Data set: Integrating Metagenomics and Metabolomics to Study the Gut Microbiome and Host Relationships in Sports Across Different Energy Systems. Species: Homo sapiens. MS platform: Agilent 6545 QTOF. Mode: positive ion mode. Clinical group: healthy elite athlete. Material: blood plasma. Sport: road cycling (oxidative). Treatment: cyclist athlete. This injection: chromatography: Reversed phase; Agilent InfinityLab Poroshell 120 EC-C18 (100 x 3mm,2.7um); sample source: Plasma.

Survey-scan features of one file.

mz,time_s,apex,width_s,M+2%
565.411,871,2.5e3,14,-
684.563,871,2.3e3,18,-
741.562,871,1.9e3,12,-
485.355,871,1.6e3,11,-
716.553,871,1.6e3,14,-
177.113,871,1.5e3,13,-
393.322,871,1.4e3,12,-
715.576,871,1.4e3,36,-
865.515,871,1.4e3,8,-
868.520,871,1.3e3,19,-
336.327,872,6.2e3,12,-
793.630,872,1.8e3,7,-
304.317,872,1.7e3,7,-
478.330,873,3.8e3,112,-
798.626,873,2.9e3,8,-
864.490,873,1.8e3,42,-
865.490,873,1.8e3,25,-
627.535,873,1.8e3,28,-
599.504,873,1.3e3,15,-
575.501,873,1.3e3,9,-
672.491,874,6.3e3,6,-
552.403,874,5.5e3,6,-
551.467,874,2.3e3,23,-
885.501,874,2.2e3,87,-
887.511,874,1.8e3,15,-
506.360,874,1.3e3,15,-
850.561,874,1.2e3,12,-
147.081,875,3.9e3,5,-
135.117,875,2.3e3,18,-
862.504,875,2.1e3,93,-
383.205,875,1.4e3,25,-
911.518,875,1.3e3,10,-
928.485,875,1.3e3,34,-
104.107,875,1.2e3,6,-
132.102,875,1.2e3,14,-
543.399,876,3.2e3,12,-
733.611,876,2.1e3,24,-
477.356,876,1.5e3,14,-
721.591,876,1.3e3,14,-
100.957,877,6.3e3,134,-
390.314,877,3.2e3,10,-
883.497,877,2.9e3,84,-
521.384,877,2.7e3,5,-
355.071,877,2.6e3,5,-
807.631,877,2.4e3,36,-
236.238,877,2.2e3,15,-
861.503,877,1.8e3,37,-
412.296,877,1.7e3,7,-
858.598,877,1.6e3,10,-
628.464,878,7.4e3,5,-
374.303,878,1.8e3,18,-
593.477,878,1.6e3,16,-
628.511,878,1.4e3,8,-
601.479,878,1.3e3,10,-
860.537,878,1.2e3,5,-
781.616,879,3.1e3,33,-
537.415,879,2.6e3,6,-
910.513,879,2.4e3,93,-
114.091,879,2.1e3,17,-
515.371,879,1.9e3,23,-
475.378,879,1.6e3,13,-
438.380,879,1.5e3,7,-
90.935,879,1.5e3,15,-
501.395,879,1.4e3,12,-
767.631,879,1.4e3,12,-
161.096,880,4.7e3,5,-
822.597,880,2.1e3,38,-
212.238,880,1.7e3,8,-
118.967,880,1.4e3,18,-
878.465,880,1.4e3,7,-
543.431,880,1.4e3,14,-
184.111,880,1.4e3,18,-
85.942,881,4.3e3,107,-
774.597,881,3.7e3,40,-
678.553,881,3.2e3,33,-
788.349,881,2.1e3,14,-
923.489,881,1.8e3,25,-
707.542,881,1.5e3,11,-
849.556,881,1.5e3,7,-
946.470,881,1.5e3,53,-
816.649,881,1.4e3,10,-
102.091,881,1.4e3,5,-
141.114,881,1.4e3,14,-
158.154,881,1.3e3,11,-
734.616,881,1.2e3,6,-
491.373,882,3.1e3,14,-
888.521,882,2.4e3,108,-
378.298,882,2.4e3,21,-
800.542,882,2.0e3,55,-
800.576,882,1.9e3,12,-
863.507,882,1.6e3,12,-
776.559,882,1.6e3,9,-
948.477,882,1.5e3,6,-
584.437,883,8.1e3,6,-
329.248,883,7.2e3,4,-
852.553,883,3.3e3,63,-
716.568,883,1.9e3,7,-
521.420,883,1.6e3,15,-
549.415,883,1.6e3,14,-
513.356,883,1.5e3,8,-
772.532,883,1.4e3,8,-
944.467,883,1.2e3,11,-
57.935,884,4.0e3,52,-
713.501,884,2.6e3,32,-
848.646,884,2.1e3,29,-
163.075,884,1.8e3,20,-
805.678,884,1.4e3,6,-
859.498,884,1.3e3,9,-
805.609,885,5.2e3,14,-
797.452,885,4.5e3,34,-
510.453,885,4.0e3,5,-
184.087,885,2.5e3,17,-
230.248,885,2.0e3,18,-
399.250,885,1.9e3,52,-
758.221,885,1.4e3,14,-
801.680,885,1.4e3,35,-
816.636,885,1.4e3,16,-
725.555,886,3.3e3,22,-
798.633,886,3.1e3,18,-
896.452,886,2.0e3,55,-
741.561,886,1.7e3,9,-
748.609,886,1.5e3,11,-
904.530,886,1.5e3,5,-
540.411,887,8.2e3,5,-
429.374,887,4.9e3,32,-
640.537,887,3.2e3,13,-
503.411,887,2.7e3,5,-
803.541,887,1.6e3,12,-
465.359,887,1.5e3,7,-
420.319,887,1.4e3,7,-
239.238,888,5.8e3,5,-
465.218,888,5.1e3,4,-
57.070,888,3.2e3,9,-
311.315,888,2.9e3,19,-
81.070,888,1.8e3,11,-
721.582,888,1.6e3,9,-
149.035,888,1.4e3,13,-
855.583,888,1.4e3,8,-
614.484,888,1.4e3,8,-
349.296,888,1.3e3,11,-
679.512,888,1.3e3,9,-
95.086,889,4.4e3,5,-
591.461,889,2.3e3,33,-
129.018,889,2.1e3,32,-
150.027,889,1.8e3,15,-
236.237,889,1.6e3,6,-
777.470,889,1.5e3,31,-
748.531,889,1.2e3,10,-
379.228,890,8.2e3,4,-
59.931,890,2.1e3,28,-
789.560,890,1.7e3,18,-
441.318,890,1.4e3,6,-
831.693,890,1.4e3,11,-
840.639,890,1.3e3,7,-
509.383,891,5.9e3,4,-
499.376,891,2.5e3,16,-
775.602,891,2.3e3,22,-
755.607,891,2.0e3,44,-
730.586,891,1.7e3,12,-
496.385,892,7.9e3,5,-
250.086,892,6.8e3,5,-
798.597,892,3.6e3,12,-
720.555,892,1.9e3,43,-
177.112,892,1.8e3,28,-
232.076,893,3.2e3,4,-
133.101,893,2.2e3,23,-
887.513,893,1.5e3,6,-
419.353,893,1.4e3,8,-
499.401,893,1.3e3,6,-
105.034,893,1.2e3,9,-
414.431,894,4.6e3,5,-
535.399,894,4.2e3,7,-
766.533,894,4.2e3,14,-
105.070,894,3.9e3,7,-
519.405,894,3.2e3,8,-
574.386,894,3.2e3,6,-
119.086,894,2.8e3,6,-
775.590,894,2.6e3,7,-
628.376,894,2.1e3,86,-
778.585,894,1.8e3,9,-
520.339,894,1.5e3,6,-
132.102,894,1.3e3,9,-
90.935,895,2.3e3,13,-
507.366,895,1.7e3,7,-
868.519,895,1.5e3,14,-
721.602,895,1.4e3,8,-
467.374,896,3.7e3,10,-
755.576,896,3.5e3,22,-
473.363,896,2.7e3,13,-
818.564,896,2.2e3,8,-
586.505,896,1.9e3,11,-
799.621,896,1.7e3,9,-
922.469,896,1.6e3,17,-
595.494,896,1.5e3,22,-
485.354,896,1.4e3,15,-
707.537,896,1.4e3,6,-
158.154,896,1.3e3,10,-
807.632,897,3.2e3,14,-
815.576,897,2.2e3,6,-
596.510,898,3.7e3,16,-
407.335,898,2.5e3,21,-
513.356,898,2.3e3,12,-
930.492,899,3.4e3,112,55
909.510,899,2.5e3,108,-
87.937,899,1.7e3,9,-
776.603,899,1.4e3,15,-
745.556,900,3.7e3,10,-
733.613,900,3.0e3,10,-
862.513,900,2.6e3,15,59
878.466,900,1.6e3,7,-
270.279,901,3.1e3,7,-
890.523,901,2.2e3,85,-
520.436,901,1.8e3,8,-
956.507,901,1.6e3,17,-
922.459,901,1.4e3,6,-
830.693,901,1.3e3,7,-
645.499,902,3.6e3,6,-
135.117,902,2.1e3,40,-
408.333,903,8.1e3,5,-
775.570,903,3.7e3,48,-
672.526,903,3.3e3,14,-
149.059,903,2.1e3,16,-
719.538,903,1.9e3,94,-
501.394,903,1.8e3,27,-
98.972,903,1.6e3,32,-
627.536,903,1.5e3,20,-
597.510,904,5.2e3,24,36
111.117,904,4.5e3,7,-
507.273,904,4.0e3,6,-
593.475,904,2.5e3,16,-
363.312,904,2.5e3,21,-
517.388,904,2.3e3,34,-
339.272,904,2.3e3,6,-
531.366,904,2.3e3,10,-
551.468,904,1.8e3,5,-
445.369,904,1.6e3,43,-
589.444,904,1.6e3,25,-
57.070,905,8.5e3,6,-
137.133,905,7.7e3,4,-
71.086,905,7.5e3,4,-
83.086,905,7.5e3,4,-
123.117,905,7.3e3,5,-
97.101,905,6.9e3,5,-
85.101,905,6.0e3,4,-
406.329,905,5.9e3,8,-
81.070,905,5.8e3,5,-
69.070,905,5.1e3,9,-
552.484,905,4.5e3,13,-
507.366,905,4.5e3,4,-
599.465,905,4.3e3,9,-
519.406,905,4.2e3,9,-
489.357,905,4.0e3,7,-
433.210,905,3.5e3,4,-
690.534,905,3.4e3,4,-
487.341,905,3.3e3,12,-
541.389,905,3.0e3,8,-
125.133,905,3.0e3,4,-
559.397,905,2.9e3,22,-
515.372,905,2.8e3,6,-
600.469,905,2.7e3,28,-
493.389,905,2.4e3,38,-
535.135,905,2.3e3,4,-
404.313,905,1.9e3,4,-
560.477,905,1.7e3,39,-
636.467,905,1.7e3,19,-
557.382,905,1.3e3,7,-
354.337,906,5.7e3,5,-
395.364,906,4.3e3,3,-
319.300,906,3.6e3,7,-
578.486,906,3.4e3,23,-
533.383,906,3.4e3,6,-
720.589,906,3.1e3,50,-
578.420,906,2.7e3,6,-
746.512,906,1.8e3,30,-
118.967,906,1.7e3,8,-
850.668,906,1.3e3,21,-
535.399,907,5.1e3,8,-
449.363,907,3.2e3,25,-
253.253,907,2.4e3,9,-
299.259,907,2.3e3,10,-
419.353,907,2.3e3,12,-
700.528,907,2.0e3,31,-
766.654,907,1.9e3,8,-
150.027,907,1.8e3,10,-
748.580,907,1.8e3,36,-
633.470,907,1.7e3,7,-
149.046,907,1.7e3,23,-
751.560,907,1.6e3,11,-
754.573,908,7.2e3,47,-
805.618,908,6.0e3,18,-
822.635,908,4.8e3,63,-
263.237,908,4.0e3,7,-
814.572,908,3.5e3,18,-
706.538,908,2.7e3,77,-
720.556,908,2.4e3,12,-
776.563,908,2.3e3,14,-
791.625,908,2.0e3,84,-
475.378,908,1.8e3,5,-
614.536,908,1.8e3,6,-
837.673,908,1.6e3,7,-
823.601,908,1.5e3,14,-
816.590,909,7.6e3,59,-
764.560,909,5.9e3,64,-
791.579,909,5.7e3,88,-
747.606,909,4.5e3,49,-
825.556,909,3.5e3,99,-
337.201,909,3.0e3,7,-
776.522,909,3.0e3,61,-
463.340,909,2.9e3,16,-
524.370,909,1.9e3,36,-
594.483,909,1.8e3,14,-
537.415,909,1.8e3,7,-
860.614,909,1.7e3,24,-
838.680,909,1.5e3,15,-
846.540,910,5.0e3,46,-
147.081,910,3.1e3,9,-
789.561,910,2.7e3,16,-
776.571,910,2.6e3,47,-
794.514,910,2.4e3,48,-
239.149,910,1.7e3,8,-
576.472,910,1.3e3,5,-
347.279,911,3.6e3,4,-
823.535,911,3.4e3,50,-
279.093,911,2.4e3,89,-
458.348,911,2.2e3,62,-
151.097,911,2.1e3,9,-
149.036,911,1.6e3,17,-
283.175,911,1.5e3,11,-
628.464,911,1.4e3,5,-
508.458,912,4.4e3,11,-
441.298,912,3.4e3,21,-
822.600,912,3.1e3,16,-
224.128,912,2.5e3,33,-
757.675,912,2.2e3,10,-
425.364,912,1.8e3,30,-
807.499,912,1.7e3,13,-
864.489,912,1.6e3,18,-
114.092,912,1.3e3,8,-
774.565,913,6.4e3,32,-
779.603,913,2.4e3,55,-
129.018,913,2.1e3,14,-
748.612,913,2.0e3,15,-
349.296,913,1.5e3,11,-
536.165,913,1.5e3,9,-
118.086,914,6.4e3,23,-
716.557,914,3.8e3,52,-
705.526,914,3.0e3,19,-
813.551,914,1.7e3,6,-
885.504,914,1.7e3,33,-
866.528,914,1.4e3,11,-
924.483,914,1.4e3,10,-
923.486,914,1.3e3,8,-
706.636,915,2.4e3,8,-
615.459,915,2.3e3,24,-
195.123,915,2.2e3,26,-
748.576,915,2.0e3,21,-
475.379,915,1.4e3,10,-
672.528,916,4.1e3,6,-
447.405,916,2.8e3,16,-
826.559,916,2.4e3,51,-
774.652,916,2.4e3,42,-
848.648,916,2.0e3,15,-
773.036,916,1.9e3,13,-
829.612,916,1.6e3,11,-
865.486,916,1.5e3,16,-
841.487,916,1.5e3,24,-
911.517,916,1.4e3,13,-
805.663,916,1.3e3,7,-
403.359,917,2.9e3,4,-
464.432,917,2.7e3,14,-
770.515,917,2.4e3,30,-
816.642,917,2.3e3,25,-
734.617,917,2.0e3,14,-
616.462,917,1.7e3,10,-
403.379,918,2.5e3,15,-
77.039,918,1.9e3,9,-
496.341,918,1.8e3,18,-
90.935,918,1.6e3,9,-
866.492,918,1.6e3,20,-
825.656,918,1.4e3,5,-
600.483,919,5.1e3,4,-
535.398,919,4.2e3,4,-
805.503,919,3.7e3,14,-
800.537,919,1.6e3,14,-
721.595,919,1.6e3,14,-
628.502,920,5.0e3,7,-
835.662,920,4.2e3,27,-
798.617,920,4.0e3,32,-
455.374,920,2.9e3,4,-
656.495,920,1.5e3,11,-
579.498,921,5.0e3,28,-
87.937,921,2.2e3,5,-
256.264,921,1.7e3,9,-
283.264,921,1.4e3,9,-
805.616,922,3.6e3,32,-
824.612,922,2.3e3,57,-
380.251,922,2.2e3,30,-
772.034,922,2.1e3,26,-
584.474,923,5.4e3,6,-
773.621,923,4.4e3,54,-
